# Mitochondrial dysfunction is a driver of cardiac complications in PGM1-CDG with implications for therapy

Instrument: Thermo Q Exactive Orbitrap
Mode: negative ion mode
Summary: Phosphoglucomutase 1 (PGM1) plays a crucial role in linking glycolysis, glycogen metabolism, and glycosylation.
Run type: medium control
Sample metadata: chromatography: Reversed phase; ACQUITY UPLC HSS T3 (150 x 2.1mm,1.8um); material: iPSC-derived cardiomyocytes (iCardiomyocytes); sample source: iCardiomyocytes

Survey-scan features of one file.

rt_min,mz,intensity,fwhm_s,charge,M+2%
28.08,359.254,2.3e6,15,1,-
28.08,305.175,4.7e5,12,-,-
28.08,229.181,3.8e5,10,-,-
28.09,355.259,2.8e6,26,1,-
28.09,353.280,2.1e6,17,-,-
28.09,397.278,3.6e5,26,-,-
28.10,263.212,6.1e6,10,1,-
28.10,479.313,1.2e6,18,1,-
28.11,338.233,7.6e6,10,1,-
28.11,413.302,2.9e6,17,-,-
28.11,262.181,1.1e6,25,-,-
28.12,171.139,5.3e6,14,1,-
28.12,249.149,2.1e6,10,1,-
28.12,366.275,4.0e5,18,-,-
28.13,194.155,5.6e5,17,-,-
28.13,508.376,4.3e5,18,-,-
28.14,281.223,1.3e7,11,1,-
28.14,341.243,1.2e7,10,1,-
28.14,207.150,6.3e5,19,-,-
28.14,383.291,6.1e5,24,-,-
28.14,354.283,4.2e5,18,-,-
28.14,313.238,3.7e5,13,-,-
28.15,317.199,8.6e5,9,-,-
28.16,252.197,5.5e6,14,1,-
28.16,311.270,9.7e5,16,-,-
28.16,331.231,6.1e5,16,-,-
28.16,244.192,4.6e5,11,-,-
28.17,282.214,7.5e5,6,-,-
28.17,282.198,5.9e5,4,-,-
28.18,428.313,9.3e5,16,-,-
28.18,583.433,8.6e5,5,1,-
28.18,437.338,4.9e5,14,-,-
28.18,288.217,3.7e5,9,-,-
28.18,328.212,7.1e6,15,1,-
28.18,299.233,6.2e6,13,1,-
28.18,318.183,6.1e6,11,-,-
28.18,330.228,3.5e6,15,-,-
28.18,320.180,1.9e6,11,1,-
28.18,370.223,1.9e6,11,-,-
28.18,250.181,1.1e6,23,-,-
28.18,531.381,4.4e5,8,-,-
28.19,565.423,2.4e6,7,1,-
28.19,398.254,7.1e5,21,-,-
28.19,283.204,5.9e5,11,-,-
28.19,456.307,5.0e5,10,-,-
28.19,325.213,4.2e5,18,-,-
28.20,139.076,9.1e6,11,1,-
28.20,509.360,5.0e6,12,1,5
28.20,183.139,1.9e6,14,-,-
28.20,384.238,1.0e6,13,1,-
28.20,386.254,9.1e5,14,-,-
28.20,126.092,8.3e5,14,-,-
28.20,111.082,8.2e5,15,-,-
28.20,442.317,4.9e5,14,-,-
28.20,391.259,4.2e5,26,-,-
28.21,268.228,1.8e6,16,1,-
28.21,567.439,6.3e5,13,-,-
28.21,371.226,4.1e5,12,-,-
28.21,195.139,3.8e5,25,-,-
28.22,328.248,8.7e6,13,1,-
28.22,344.234,1.0e6,3,-,-
28.22,495.344,4.6e5,15,-,-
28.23,370.259,1.3e6,18,-,-
28.23,319.187,1.1e6,12,-,-
28.23,692.521,9.2e5,7,1,-
28.23,417.275,5.8e5,26,-,-
28.25,409.307,1.0e7,9,1,3
28.27,325.249,4.1e6,12,1,-
28.27,439.318,6.8e5,20,-,-
28.27,317.139,4.2e5,9,-,-
28.27,263.165,3.7e5,13,-,-
28.28,324.217,3.4e6,11,1,-
28.28,252.160,2.1e6,13,1,-
28.28,265.228,1.9e6,13,1,-
28.28,320.199,1.6e6,18,-,-
28.28,511.376,1.1e6,14,1,-
28.28,309.254,8.2e5,12,-,-
28.28,409.270,7.8e5,37,-,-
28.28,405.260,4.5e5,11,-,-
28.28,322.196,4.5e5,17,-,-
28.29,427.281,2.8e6,14,1,-
28.30,328.223,1.5e6,14,1,-
28.30,429.333,4.9e5,14,-,-
28.31,347.233,7.0e5,12,-,-
28.31,282.216,5.5e5,12,-,-
28.33,337.285,4.3e6,10,1,-
28.34,310.238,2.9e6,10,1,-
28.35,264.197,6.3e6,13,1,-
28.35,220.134,1.9e6,10,1,-
28.35,298.238,3.9e5,13,-,-
28.36,294.207,1.3e6,14,1,-
28.37,358.259,4.5e6,14,1,-
28.37,309.207,1.9e6,10,1,-
28.37,361.270,7.1e5,11,-,-
28.37,374.265,3.8e5,21,-,-
28.38,285.207,2.4e6,11,1,-
28.38,313.078,1.0e6,11,-,-
28.38,287.234,4.5e5,11,-,-
28.39,463.318,1.7e6,13,-,-
28.39,115.920,1.0e6,4,-,-
28.40,419.105,8.0e5,34,-,-
28.40,359.083,4.2e5,35,-,-
28.41,156.103,5.6e6,143,-,-
28.41,371.327,4.6e6,13,1,-
28.41,464.321,4.8e5,15,-,-
28.42,332.222,1.3e6,12,1,-
28.43,452.386,5.9e5,12,-,-
28.44,392.364,6.9e5,11,-,-
28.46,407.291,1.8e6,14,1,-
28.46,270.207,1.7e6,13,1,-
28.47,314.233,4.3e6,10,1,-
28.47,254.212,1.1e6,9,-,-
28.49,425.302,4.1e6,11,1,-
28.49,128.108,2.3e6,13,-,-
28.49,222.150,1.3e6,13,-,-
28.50,387.241,4.3e5,17,-,-
28.53,453.370,9.8e6,13,1,4
28.53,393.348,5.2e6,15,1,-
28.54,269.212,1.5e6,11,1,-
28.54,429.325,6.4e5,13,1,36
28.54,349.285,6.2e5,21,-,-
28.54,257.212,6.2e5,10,-,-
28.54,355.296,5.9e5,10,-,-
28.55,435.323,4.5e5,16,-,-
28.56,302.189,1.5e6,14,-,-
28.56,533.433,7.8e5,9,1,-
28.56,241.181,3.7e5,10,-,-
28.56,399.294,3.6e5,24,-,-
28.57,393.275,2.2e6,13,1,-
28.57,304.186,4.6e5,14,-,-
28.58,313.221,4.9e5,14,-,-
28.58,288.218,4.0e5,12,-,-
28.60,185.155,2.3e6,14,1,-
28.60,363.264,1.5e6,13,1,-
28.60,467.313,6.0e5,22,-,-
28.61,423.286,1.7e6,11,1,-
28.61,326.241,4.8e5,9,-,-
28.61,195.139,4.0e5,13,-,-
28.61,352.212,3.7e5,17,-,-
28.62,362.196,8.8e5,11,1,-
28.62,303.192,3.7e5,19,-,-
28.63,451.318,1.1e6,24,1,-
28.63,424.354,4.4e5,12,-,-
28.64,233.154,3.1e6,12,1,-
28.65,346.201,3.3e6,14,1,-
28.65,370.259,1.7e6,12,1,14
28.65,412.289,6.2e5,58,-,-
28.65,369.275,4.3e6,15,1,-
28.65,309.254,9.9e5,13,-,-
28.65,328.191,4.7e5,7,-,-
28.65,406.223,4.0e5,12,-,-
28.67,411.286,2.5e6,58,-,-
28.67,477.334,1.8e6,12,1,-
28.67,417.312,4.7e5,13,-,-
28.68,343.231,2.0e6,14,-,-
28.68,350.233,1.4e6,14,1,-
28.68,464.302,1.1e6,12,1,-
28.68,347.150,5.8e5,9,-,-
28.68,378.264,5.6e5,16,-,-
28.68,497.323,3.9e5,18,-,-
28.69,493.365,8.3e5,19,1,-
28.69,266.147,8.1e5,10,-,-
28.69,318.183,7.1e5,14,-,-
28.70,116.929,6.4e6,115,-,-
28.70,401.302,9.8e5,12,1,-
28.70,322.238,8.7e5,25,-,-
28.70,375.264,3.8e5,14,-,-
28.72,302.233,9.8e5,14,-,-
28.74,234.186,1.6e6,12,1,-
28.75,423.322,1.2e6,14,-,-
28.76,398.291,1.4e6,26,-,-
28.76,371.254,1.2e6,21,-,-
28.76,429.297,1.1e6,22,-,-
28.76,295.239,8.5e5,13,1,-
28.77,299.233,2.4e6,14,-,-
28.77,384.275,1.1e6,21,-,-
28.77,457.328,6.5e5,11,-,-
28.78,169.017,1.2e6,321,-,-
28.79,354.264,1.8e6,25,1,-
28.79,415.317,1.6e6,29,1,-
28.80,300.237,4.4e5,14,-,-
28.80,461.302,3.7e5,48,-,-
28.81,279.196,8.2e5,9,-,-
28.81,408.275,3.9e5,27,-,-
28.82,352.248,2.9e6,14,1,-
28.82,262.181,1.1e6,13,-,-
28.82,323.270,4.1e5,22,-,-
28.83,384.286,9.4e5,17,1,-
28.83,333.254,4.4e5,19,-,-
28.83,419.255,3.9e5,12,-,-
28.85,346.259,1.4e6,14,1,-
28.85,269.212,7.1e5,16,-,-
28.85,247.170,5.1e5,15,-,-
28.86,399.286,4.2e6,12,1,-
28.86,444.308,2.0e6,17,1,-
28.86,480.345,5.1e5,13,-,-
28.86,278.212,4.8e5,13,-,-
28.88,419.291,1.2e6,47,1,-
28.88,206.286,5.9e5,9,-,-
28.89,298.238,4.4e5,14,-,-
28.89,254.249,5.1e5,10,-,-
28.89,465.297,4.1e5,23,-,-
28.90,357.275,2.5e6,12,1,-
28.90,296.223,1.2e6,14,1,-
28.90,277.180,4.2e5,13,-,-
28.91,311.222,2.0e6,10,1,-
28.94,364.248,5.0e5,31,-,-
28.95,336.301,5.3e5,14,-,-
28.96,141.017,1.4e7,8,-,-
28.96,197.155,1.4e6,14,-,-
28.96,340.212,1.3e6,15,1,-
28.96,339.264,6.2e5,18,-,-
28.96,94.981,4.4e5,160,-,-
28.96,352.212,3.8e5,10,-,-
28.97,400.307,6.6e5,14,-,-
28.97,99.006,3.6e5,300,-,-
28.98,401.338,1.2e6,17,1,-
28.99,340.248,8.7e5,29,1,-
29.00,206.155,7.8e5,21,-,-
29.00,392.244,6.1e5,13,-,-
29.03,343.296,6.4e5,16,-,-
29.03,321.218,4.0e5,14,-,-
29.05,466.365,7.7e5,12,1,-
29.06,437.338,2.9e6,11,1,-
29.06,405.276,4.9e5,27,-,-
29.07,265.228,9.7e5,17,1,-
29.07,339.301,8.3e5,21,-,-
29.08,263.165,6.6e5,10,-,-
29.08,318.207,5.9e5,16,-,-
29.09,359.254,1.7e6,14,1,-
29.09,477.297,4.4e5,18,-,-
29.10,309.174,3.2e6,9,1,-
29.11,362.269,6.0e5,23,-,-
29.11,221.155,6.0e5,12,-,-
29.12,393.348,2.6e6,23,1,-
29.13,295.227,2.3e6,11,1,-
29.13,422.291,3.6e5,29,-,-
29.14,441.297,1.5e6,13,1,-
29.14,308.223,5.7e5,18,-,-
29.14,475.318,5.2e5,24,-,-
29.15,465.334,2.8e6,12,1,-
29.15,433.307,2.1e6,10,1,9
29.15,493.328,5.8e5,17,-,-
29.17,434.302,9.6e5,10,1,-
29.17,453.297,7.6e5,14,-,-
29.17,358.249,4.1e5,10,-,-
29.18,401.257,1.1e6,14,-,-
29.18,367.296,6.2e5,24,-,-
29.18,478.337,4.4e5,15,-,-
29.19,592.434,5.4e5,12,1,-
29.20,271.227,4.2e6,10,1,-
29.20,338.269,8.1e5,22,-,-
29.20,307.275,3.7e5,18,-,-
29.21,323.233,1.4e6,9,1,-
29.21,336.254,1.4e6,39,-,-
29.22,130.944,1.3e7,3,-,-
29.22,113.022,1.6e6,282,-,-
29.24,409.343,8.2e5,13,1,-
29.25,399.286,2.2e6,14,1,-
29.25,185.155,2.0e6,11,1,-
29.25,330.228,1.1e6,19,1,-
29.25,479.386,6.2e5,29,1,-
29.25,125.061,3.8e5,14,-,-
29.25,213.074,3.6e5,5,-,-
29.26,268.228,6.7e6,12,1,-
29.26,234.113,5.9e5,12,-,-
29.26,304.204,5.3e5,11,-,-
29.27,312.171,4.8e6,3,-,-
29.27,284.223,3.2e6,19,-,-
29.27,424.343,8.4e5,20,-,-
29.29,258.207,6.3e5,13,-,-
29.29,304.228,3.6e5,13,-,-
29.30,252.160,2.3e6,10,-,-
29.30,353.199,2.0e6,9,1,-
29.30,368.263,6.0e5,17,-,-
29.31,427.281,4.4e6,14,1,-
29.31,385.306,3.2e6,11,1,-
29.31,447.323,2.1e6,12,1,-
29.32,325.285,1.5e6,12,1,-
29.34,151.040,3.7e5,376,-,-
29.35,380.328,1.1e6,13,1,-
29.35,403.237,4.6e5,10,-,-
29.36,320.306,2.1e6,13,1,-
29.36,309.254,5.7e5,13,-,-
29.37,365.280,6.3e6,15,1,-
29.37,412.270,2.3e6,12,1,-
29.37,347.269,1.1e6,9,1,-
29.38,415.317,1.3e6,15,1,-
29.39,368.243,1.1e6,12,1,-
29.39,393.312,5.7e5,20,-,-
29.40,293.187,6.0e5,12,-,-
29.40,371.291,1.2e7,10,1,2
29.40,397.226,1.0e6,9,-,-
29.40,285.226,5.4e5,20,-,-
29.41,334.238,2.7e6,10,1,-
29.41,180.176,5.4e5,10,-,-
29.41,469.329,4.5e5,55,-,-
29.41,171.066,3.7e5,28,-,-
29.42,386.290,4.0e6,11,1,-
29.42,392.244,3.8e5,17,-,-
29.43,183.139,4.6e5,21,-,-
29.44,441.333,6.9e5,16,-,-
29.44,354.312,5.4e5,12,-,-
29.45,369.275,4.5e6,13,1,-
29.45,429.297,1.0e6,16,-,-
29.45,385.343,5.5e5,14,-,-
29.46,464.302,6.6e5,14,-,-
29.46,184.134,6.4e5,14,-,-
29.46,414.333,6.3e5,18,-,-
29.48,269.223,5.0e5,10,-,-
29.49,332.244,6.6e5,10,-,-
29.49,578.491,6.5e5,28,1,-
29.49,402.276,4.8e5,10,-,-
29.49,361.270,4.7e5,17,-,-
29.49,348.253,4.4e5,18,-,-
29.49,441.253,3.7e5,9,-,-
29.50,130.944,1.3e7,8,-,-
29.50,313.238,8.4e5,11,-,-
29.50,156.139,5.4e5,9,-,-
29.50,364.269,4.7e5,9,-,-
29.51,357.275,5.6e6,11,1,-
29.51,223.170,6.9e5,9,-,-
29.51,297.254,6.4e5,10,-,-
29.51,250.181,4.0e5,11,-,-
29.52,382.259,8.0e5,10,1,-
29.52,410.291,3.8e5,22,-,-
29.53,353.280,2.6e6,13,1,-
29.53,222.315,2.1e6,2,-,-
29.53,491.349,5.1e5,53,-,-
29.56,337.285,1.8e6,12,1,-
29.56,397.307,1.4e6,14,1,-
29.56,536.407,8.4e5,24,-,-
29.56,377.317,5.6e5,12,-,-
29.56,542.454,5.5e5,45,-,-
29.57,221.308,3.0e6,2,-,-
29.57,373.270,4.5e5,42,-,-
29.58,451.354,9.3e5,17,1,-
29.59,141.017,1.0e7,18,-,-
29.60,221.308,4.7e6,9,-,-
29.60,341.127,2.3e6,14,-,-
29.60,449.302,2.0e6,13,1,-
29.60,529.302,1.7e6,10,1,-
29.60,366.264,1.4e6,14,1,-
29.60,415.354,1.1e6,18,1,-
29.61,250.145,2.5e6,10,1,-
29.61,359.254,1.1e6,13,-,-
29.61,281.106,4.6e5,15,-,-
29.62,430.365,5.3e6,12,1,-
29.62,293.179,2.4e6,9,1,-
29.63,220.302,1.1e6,10,-,-
29.63,382.296,3.8e5,14,-,-
29.64,370.343,1.1e6,12,1,-
29.64,270.207,1.0e6,12,1,-
29.64,336.217,5.6e5,12,-,-
29.65,130.944,1.4e7,6,-,-
29.65,262.181,7.8e5,13,-,-
29.66,295.202,1.5e6,15,1,-
29.66,430.329,1.1e6,33,1,-
29.66,466.365,5.9e5,10,-,-
29.67,489.334,4.1e5,112,-,-
29.68,297.243,3.0e6,13,1,-
29.68,199.170,2.9e6,9,1,-
29.69,352.248,1.7e6,10,1,-
29.69,421.307,1.3e6,14,1,-
29.69,324.254,1.1e6,16,1,-
29.70,327.179,9.8e5,12,-,-
29.71,327.191,4.3e5,11,-,-
29.73,362.254,3.3e6,13,1,-
29.73,205.160,1.5e6,12,1,-
29.75,165.041,1.3e6,9,-,-
29.75,439.318,1.2e6,28,1,-
29.75,269.187,5.9e5,12,-,-
29.76,334.286,3.7e5,15,-,-
29.77,130.944,1.3e7,14,-,-
29.77,346.249,1.8e6,12,1,-
29.77,379.296,1.2e6,13,-,-
29.77,482.397,3.6e5,18,-,-
29.78,455.349,5.2e5,17,-,-
29.79,428.313,1.0e6,11,-,-
29.80,414.286,9.0e5,16,-,-
29.80,498.355,6.8e5,10,-,-
29.81,380.280,5.5e6,10,1,-
29.82,320.259,5.5e5,12,-,-
29.82,305.212,4.6e5,13,-,-
29.83,421.379,2.2e6,24,1,-
29.83,399.286,9.8e5,16,-,-
29.84,272.223,3.5e6,11,1,-
29.84,139.076,2.7e6,12,1,-
29.84,389.257,1.4e6,10,1,35
29.84,213.197,5.6e5,14,-,-
29.84,168.176,5.2e5,9,-,-
29.84,482.360,5.1e5,14,-,-
29.84,404.280,3.7e5,99,-,-
29.85,296.222,2.4e6,12,1,-
29.86,422.338,5.8e5,13,-,-
29.87,476.386,4.2e5,14,-,-
29.87,444.344,4.1e5,18,-,-
29.88,284.223,6.2e6,12,1,-
29.88,320.199,4.8e5,13,-,-
29.89,340.248,1.1e6,10,1,-
